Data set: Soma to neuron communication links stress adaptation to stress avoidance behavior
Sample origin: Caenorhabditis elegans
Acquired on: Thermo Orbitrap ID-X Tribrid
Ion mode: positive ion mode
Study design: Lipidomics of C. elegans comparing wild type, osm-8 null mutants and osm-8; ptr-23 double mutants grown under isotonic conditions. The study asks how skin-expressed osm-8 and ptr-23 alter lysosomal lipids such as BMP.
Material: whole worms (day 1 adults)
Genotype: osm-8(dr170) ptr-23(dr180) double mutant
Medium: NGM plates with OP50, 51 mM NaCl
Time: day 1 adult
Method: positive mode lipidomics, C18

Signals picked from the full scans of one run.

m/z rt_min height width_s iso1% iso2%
862.5057 3.51 2.2e5 64 - -
852.5024 3.51 1.5e5 18 - -
748.4551 3.51 1.4e5 12 - -
554.7042 3.51 1.4e5 12 78 -
589.3272 3.54 1.3e6 9 36 -
439.3894 3.54 7.9e5 8 - -
934.5284 3.54 3.4e5 44 51 -
636.3869 3.54 3.1e5 11 - -
772.4543 3.54 2.5e5 8 - -
848.5076 3.54 2.5e5 24 62 -
910.5431 3.54 2.3e5 38 64 -
531.9953 3.54 1.8e5 12 - -
702.5356 3.54 1.8e5 37 - -
800.4710 3.54 1.6e5 14 - -
618.3784 3.56 7.9e5 9 37 -
884.5280 3.56 6.9e5 32 - -
796.9874 3.56 6.2e5 14 52 -
311.2944 3.56 4.6e5 76 23 -
352.3210 3.56 4.4e5 11 - -
893.5358 3.56 4.4e5 40 - -
888.5240 3.56 4.4e5 33 54 -
798.4917 3.56 3.6e5 21 35 -
658.5100 3.56 3.2e5 12 - -
873.5331 3.56 3.0e5 14 - -
843.5206 3.56 2.2e5 35 - -
760.4753 3.56 2.1e5 9 - -
882.5126 3.56 2.1e5 46 - -
274.2741 3.56 1.9e5 11 - -
297.2788 3.56 1.4e5 12 - -
614.4839 3.59 4.9e5 12 34 -
722.4601 3.59 4.6e5 8 - -
666.4346 3.59 4.4e5 11 47 -
746.4600 3.59 3.2e5 18 - -
824.5073 3.59 2.7e5 40 58 -
924.5223 3.59 2.5e5 117 57 -
832.0544 3.59 2.4e5 14 - -
446.3477 3.59 2.0e5 12 - -
454.3891 3.59 1.5e5 29 - -
664.4190 3.61 1.3e6 8 32 -
650.4030 3.61 1.1e6 8 40 -
608.3925 3.61 9.1e5 12 32 -
712.4147 3.61 5.7e5 9 84 -
903.5422 3.61 5.5e5 32 - -
748.4753 3.61 5.0e5 9 46 -
810.4918 3.61 2.5e5 15 46 -
381.3361 3.61 2.5e5 37 - -
426.3942 3.61 2.3e5 50 - -
465.3130 3.61 2.1e5 9 - -
774.4917 3.61 2.0e5 32 - -
928.5537 3.61 1.8e5 44 - -
466.4255 3.61 1.5e5 11 - -
447.3104 3.64 7.7e5 9 - -
604.3609 3.64 7.3e5 9 42 -
570.4577 3.64 7.2e5 9 32 -
892.5322 3.64 6.8e5 49 - -
894.5483 3.64 6.2e5 41 56 -
724.4548 3.64 4.4e5 11 - -
846.5129 3.64 2.8e5 24 - -
580.3611 3.64 2.4e5 15 - -
337.3100 3.64 2.1e5 21 - -
456.4047 3.64 2.0e5 50 - -
788.4707 3.64 1.9e5 41 - -
836.5081 3.64 1.9e5 20 - -
690.4339 3.66 1.4e6 9 38 -
868.5330 3.66 1.3e6 43 - -
540.0288 3.66 1.2e6 14 108 -
844.5346 3.66 7.3e5 41 51 -
874.5222 3.66 7.3e5 23 56 -
674.4405 3.66 5.5e5 9 56 -
900.5230 3.66 5.0e5 52 52 -
885.5317 3.66 4.2e5 30 - -
929.1152 3.66 3.2e5 6 107 -
312.3625 3.66 2.5e5 6 - -
397.3311 3.66 2.0e5 73 - -
349.3101 3.66 1.6e5 12 - -
912.5584 3.66 1.5e5 50 - -
768.4804 3.66 1.4e5 21 - -
483.6466 3.69 1.1e6 14 89 -
526.4313 3.69 8.2e5 12 35 -
563.3640 3.69 6.7e5 6 - -
674.4389 3.69 6.1e5 17 51 -
830.5178 3.69 5.8e5 43 51 -
636.4245 3.69 4.3e5 14 - -
877.5429 3.69 3.0e5 38 - -
932.5488 3.69 2.9e5 18 57 -
619.7463 3.69 2.8e5 8 115 -
680.4498 3.69 2.6e5 12 - -
630.3763 3.69 2.4e5 15 - -
1128.1900 3.69 2.3e5 6 - -
920.5480 3.69 2.1e5 40 - -
484.6497 3.69 2.0e5 11 - -
914.5385 3.69 1.9e5 26 - -
814.4864 3.69 1.6e5 32 - -
886.5437 3.71 8.7e5 41 67 -
812.5073 3.71 6.1e5 27 41 -
842.5174 3.71 3.9e5 35 - -
872.5288 3.71 3.4e5 40 - -
844.4967 3.71 3.0e5 30 - -
872.5055 3.71 2.8e5 47 51 -
362.9868 3.71 2.5e5 11 - -
784.4758 3.71 2.3e5 30 - -
744.4808 3.71 2.3e5 33 - -
566.3447 3.71 2.0e5 15 - -
790.4864 3.71 2.0e5 15 - -
742.4654 3.71 1.9e5 32 - -
848.5637 3.71 1.8e5 49 - -
817.5416 3.71 1.7e5 6 - -
600.4682 3.71 1.6e5 41 - -
847.5164 3.71 1.5e5 37 - -
622.3714 3.71 1.4e5 12 - -
718.4288 3.71 1.4e5 14 - -
504.3895 3.74 1.5e6 9 36 -
381.2998 3.74 1.4e6 6 22 -
1318.6606 3.74 1.3e6 6 62 -
902.5387 3.74 1.1e6 35 - -
481.3135 3.74 1.0e6 9 - -
251.2369 3.74 8.8e5 12 22 -
850.5229 3.74 8.7e5 17 58 -
482.4050 3.74 8.5e5 11 31 -
710.3947 3.74 8.3e5 9 34 -
869.5364 3.74 7.9e5 33 - -
312.2896 3.74 7.4e5 6 - -
904.5540 3.74 5.4e5 46 - -
772.4756 3.74 4.6e5 11 45 -
828.5025 3.74 4.2e5 29 64 -
517.3844 3.74 4.0e5 8 - -
848.5280 3.74 3.8e5 6 39 -
854.5181 3.74 3.7e5 27 38 48
502.3738 3.74 3.7e5 9 - -
800.5071 3.74 3.5e5 30 - -
696.3792 3.74 3.5e5 9 - -
399.3101 3.74 3.4e5 9 - -
706.4285 3.74 3.1e5 15 - -
716.3560 3.74 3.1e5 6 - -
860.5276 3.74 3.0e5 27 45 -
756.4808 3.74 3.0e5 17 52 -
874.5445 3.74 2.6e5 33 67 -
546.4363 3.74 2.3e5 6 - -
826.4866 3.74 1.9e5 47 - -
830.4811 3.74 1.8e5 15 - -
864.5219 3.74 1.8e5 30 - -
840.5011 3.74 1.7e5 8 - -
484.4359 3.74 1.5e5 55 - -
622.4088 3.77 7.7e5 8 36 -
351.2893 3.77 6.6e5 15 26 -
890.5160 3.77 5.8e5 49 69 -
866.5173 3.77 5.8e5 38 58 -
484.3156 3.77 5.2e5 12 - -
353.3049 3.77 4.4e5 8 - -
754.4203 3.77 3.8e5 8 - -
890.5397 3.77 3.3e5 37 60 -
898.5437 3.77 3.2e5 29 49 -
654.3031 3.77 2.9e5 8 - -
396.3472 3.77 2.8e5 15 - -
802.5226 3.77 2.5e5 44 - -
818.5177 3.77 2.4e5 37 51 -
948.5444 3.77 2.4e5 26 58 -
918.5694 3.77 2.4e5 56 - -
443.3346 3.77 2.3e5 11 - -
438.3937 3.77 2.3e5 33 - -
694.4283 3.77 2.1e5 18 - -
368.3159 3.77 2.1e5 11 - -
736.4547 3.77 2.0e5 20 - -
860.4904 3.77 1.9e5 35 - -
588.0425 3.77 1.6e5 8 - -
950.5592 3.77 1.6e5 14 - -
354.3446 3.77 1.6e5 30 - -
1127.6888 3.77 1.5e5 9 - -
660.3862 3.77 1.5e5 8 - -
817.5045 3.77 1.5e5 26 - -
930.5356 3.77 1.5e5 17 - -
1044.1188 3.77 1.4e5 8 - -
1448.9249 3.79 1.3e6 14 94 46
438.3788 3.79 9.1e5 9 - -
315.2529 3.79 9.0e5 6 - -
283.2631 3.79 8.8e5 6 - -
736.4754 3.79 8.4e5 8 62 23
558.3529 3.79 8.3e5 11 - -
321.2423 3.79 8.1e5 8 - -
698.4389 3.79 8.0e5 15 32 -
638.4027 3.79 7.5e5 9 - -
722.4602 3.79 7.1e5 6 - -
320.2583 3.79 5.6e5 6 - -
492.3683 3.79 4.9e5 8 - -
728.4494 3.79 3.0e5 24 - -
786.4915 3.79 2.8e5 26 - -
750.4712 3.79 2.2e5 11 - -
881.5604 3.79 2.0e5 14 - -
806.5175 3.79 2.0e5 33 - -
762.4542 3.79 1.8e5 18 - -
802.4857 3.79 1.7e5 65 - -
876.5395 3.82 5.6e5 32 - -
592.3604 3.82 4.7e5 12 - -
394.3526 3.82 4.7e5 8 - -
818.4968 3.82 3.5e5 14 63 -
716.5516 3.82 2.7e5 8 - -
1023.6516 3.82 2.1e5 9 - -
906.5692 3.82 1.7e5 55 - -
482.4201 3.82 1.5e5 47 - -
522.3181 3.82 1.4e5 9 - -
703.4373 3.82 1.4e5 12 - -
428.3733 3.84 1.1e6 8 - -
688.4549 3.84 9.6e5 11 46 -
338.3417 3.84 6.3e5 8 - -
644.3919 3.84 5.2e5 12 - -
896.5629 3.84 3.4e5 26 49 -
900.5591 3.84 3.2e5 35 - -
356.3522 3.84 2.9e5 9 - -
732.4814 3.84 2.5e5 11 - -
706.4655 3.84 2.2e5 29 - -
626.3881 3.84 2.2e5 11 65 -
656.3904 3.84 1.9e5 18 - -
531.2739 3.84 1.9e5 14 - -
421.3675 3.84 1.7e5 33 - -
712.4545 3.87 8.5e5 18 - -
856.5333 3.87 8.1e5 56 48 -
730.4653 3.87 5.6e5 9 45 -
407.2556 3.87 5.2e5 6 - -
354.3366 3.87 5.0e5 9 - -
672.5255 3.87 4.5e5 8 - -
692.4488 3.87 4.0e5 11 - -
299.2580 3.87 3.1e5 8 - -
882.0620 3.87 2.7e5 11 - -
690.4706 3.87 2.7e5 18 - -
577.3607 3.87 2.6e5 6 - -
470.3240 3.87 2.6e5 6 - -
788.5069 3.87 2.5e5 21 58 -
608.3552 3.87 1.9e5 15 - -
425.2661 3.87 1.7e5 6 - -
774.4681 3.87 1.6e5 14 - -
752.4860 3.87 1.4e5 6 - -
660.4233 3.89 1.1e6 15 39 -
704.4497 3.89 6.6e5 9 42 -
838.5227 3.89 6.5e5 23 55 -
916.5544 3.89 5.0e5 37 52 -
826.5230 3.89 4.3e5 47 58 -
650.4395 3.89 4.1e5 15 - -
796.9871 3.89 3.7e5 6 - -
454.3889 3.89 2.5e5 6 - -
321.2788 3.89 1.4e5 11 - -
801.5104 3.89 1.4e5 33 - -
628.4994 3.92 7.1e5 8 24 -
1069.6816 3.92 6.2e5 6 - -
535.3442 3.92 5.5e5 5 - -
794.4969 3.92 3.8e5 21 55 -
938.5771 3.92 3.3e5 14 106 -
889.0696 3.92 3.0e5 14 - -
444.4046 3.92 2.8e5 14 - -
626.0531 3.92 2.5e5 12 - -
862.5426 3.92 2.2e5 33 50 -
890.5735 3.92 2.0e5 24 - -
664.4567 3.92 1.8e5 8 - -
901.5628 3.92 1.7e5 35 - -
858.5491 3.94 5.3e5 40 48 -
854.0027 3.94 3.5e5 9 93 -
816.5019 3.94 2.7e5 41 - -
803.9950 3.94 2.7e5 8 105 -
973.1420 3.94 2.0e5 9 89 -
584.4732 3.97 8.8e5 8 31 -
828.5385 3.97 7.1e5 50 - -
658.0912 3.97 3.7e5 6 - -
256.2635 3.97 3.0e5 35 - -
714.1386 3.97 2.7e5 6 - -
680.4506 3.97 2.5e5 6 - -
882.5479 3.97 2.2e5 36 50 -
536.1067 3.97 2.1e5 11 - -
714.8077 3.97 2.1e5 8 - -
1071.2064 3.97 2.0e5 8 - -
764.4860 3.97 1.7e5 6 - -
676.4181 3.99 8.1e5 15 44 -
832.5337 3.99 5.2e5 43 55 -
592.3972 3.99 3.9e5 6 - -
905.5578 3.99 3.1e5 49 - -
790.5225 3.99 2.5e5 17 - -
834.5491 3.99 2.5e5 15 63 -
762.4906 3.99 2.2e5 23 - -
554.1758 3.99 2.1e5 6 - -
832.5119 3.99 2.1e5 17 - -
782.4968 3.99 2.0e5 21 - -
808.5122 3.99 1.7e5 24 - -
371.1011 3.99 1.7e5 6 - -
540.4469 4.02 8.7e5 8 40 -
622.4080 4.02 5.3e5 9 36 -
678.4345 4.02 5.3e5 8 44 -
508.3392 4.02 4.9e5 6 - -
713.4581 4.02 4.1e5 17 - -
632.3918 4.02 3.9e5 12 40 -
776.5068 4.02 2.6e5 15 42 -
512.4672 4.02 2.1e5 6 - -
550.3865 4.04 9.7e5 6 32 -
452.3134 4.04 4.2e5 6 - -
878.5542 4.04 3.7e5 35 64 -
568.3614 4.04 2.3e5 8 - -
423.3831 4.04 1.8e5 35 - -
726.4702 4.07 1.3e6 9 43 -
714.4710 4.07 7.1e5 15 42 -
353.3414 4.07 4.4e5 56 - -
566.3443 4.07 2.1e5 8 - -
501.3761 4.07 1.7e5 6 - -
951.1288 4.09 1.4e6 15 98 -
331.2055 4.09 1.4e6 8 30 -
559.3950 4.09 1.2e6 6 30 -
448.3631 4.09 1.1e6 8 23 -
453.3185 4.09 1.0e6 8 - -
854.5537 4.09 1.0e6 53 57 -
496.4207 4.09 9.9e5 8 30 -
501.3421 4.09 8.2e5 6 24 -
814.5230 4.09 8.0e5 35 53 -
588.4469 4.09 7.4e5 6 27 -
634.4219 4.09 7.3e5 17 138 -
1069.6815 4.09 6.8e5 8 64 47
384.3472 4.09 6.1e5 5 - -
535.3443 4.09 5.7e5 8 60 -
441.3209 4.09 5.7e5 6 - -
476.3944 4.09 3.7e5 6 - -
476.3195 4.09 3.6e5 14 - -
820.5122 4.09 3.3e5 26 - -
440.4097 4.09 3.2e5 8 - -
544.3842 4.09 2.9e5 6 - -
476.0679 4.09 2.6e5 18 91 -
381.2996 4.09 2.4e5 6 - -
498.4518 4.09 1.4e5 61 - -
578.3738 4.12 1.0e6 9 65 -
413.3259 4.12 7.8e5 8 24 -
816.5387 4.12 5.6e5 21 42 -
431.3366 4.12 5.6e5 6 - -
770.4962 4.12 2.5e5 26 43 -
434.0322 4.12 2.2e5 14 - -
778.5227 4.12 1.7e5 15 - -
676.4545 4.15 9.8e5 15 44 -
452.3945 4.15 8.2e5 9 21 -
728.4863 4.15 6.1e5 11 51 -
580.3600 4.15 2.2e5 9 - -
457.3498 4.15 2.0e5 8 - -
442.3889 4.15 1.8e5 17 - -
900.5341 4.17 1.1e6 8 51 -
1133.7205 4.17 5.0e5 8 68 -
450.7709 4.17 3.9e5 8 57 -
567.3638 4.17 3.1e5 6 88 -
738.4705 4.17 2.6e5 11 - -
844.5699 4.17 2.1e5 18 - -
821.5160 4.17 1.5e5 29 - -
840.5166 4.20 1.1e6 8 50 -
509.3445 4.20 3.5e5 12 - -
616.3665 4.20 3.4e5 6 - -
750.4911 4.20 3.3e5 8 - -
504.3895 4.20 2.3e5 15 - -
720.7807 4.20 2.1e5 9 74 -
880.5083 4.20 1.8e5 6 - -
716.4864 4.20 1.8e5 23 - -
846.5491 4.22 8.1e5 24 43 -
408.3683 4.22 5.6e5 8 - -
860.5645 4.22 5.3e5 15 50 -
804.5383 4.22 3.2e5 20 42 -
391.3418 4.22 2.8e5 6 - -
1080.1658 4.22 1.7e5 12 - -
395.3516 4.22 1.7e5 20 - -
578.0393 4.25 1.2e6 15 - -
433.7812 4.25 3.5e5 5 - -
606.4122 4.25 2.4e5 6 - -
778.5017 4.25 2.0e5 14 51 -
347.2260 4.25 1.4e5 47 - -
803.5263 4.25 1.4e5 15 - -
521.6570 4.27 8.1e5 6 66 -
702.4706 4.27 4.7e5 11 47 -
642.5150 4.27 2.6e5 6 - -
880.5694 4.27 1.9e5 33 - -
391.4947 4.27 1.5e5 11 - -
480.3448 4.30 1.0e6 6 - -
606.3763 4.30 6.8e5 8 29 -
758.4969 4.30 2.8e5 29 44 -
1080.6676 4.30 2.3e5 17 - -
815.5627 4.30 2.2e5 21 - -
704.4868 4.30 1.9e5 12 - -
720.4459 4.30 1.8e5 23 - -
834.5278 4.32 8.1e5 27 58 -
842.5542 4.32 4.7e5 27 47 -
792.5383 4.32 4.1e5 12 42 -
331.2057 4.32 3.5e5 6 - -
829.5418 4.32 3.4e5 49 - -
347.3156 4.32 2.9e5 6 - -
364.3424 4.32 2.6e5 8 - -
995.5924 4.32 2.2e5 9 93 -
1127.7214 4.32 1.8e5 6 - -
658.4083 4.32 1.8e5 20 - -
752.8183 4.32 1.7e5 6 - -
398.3629 4.32 1.6e5 12 - -
622.3707 4.32 1.6e5 8 - -
746.4950 4.32 1.4e5 33 - -
890.5163 4.32 1.4e5 20 - -
830.5537 4.35 8.3e5 21 50 -
796.5121 4.35 7.3e5 20 54 -
598.4892 4.35 4.3e5 6 - -
398.3992 4.35 4.1e5 6 - -
340.3938 4.35 3.7e5 9 - -
816.5174 4.35 3.6e5 11 64 -
1030.1578 4.35 1.5e5 17 101 -
602.3807 4.35 1.4e5 8 - -
654.3320 4.37 7.6e5 9 35 -
840.5382 4.37 5.9e5 55 51 -
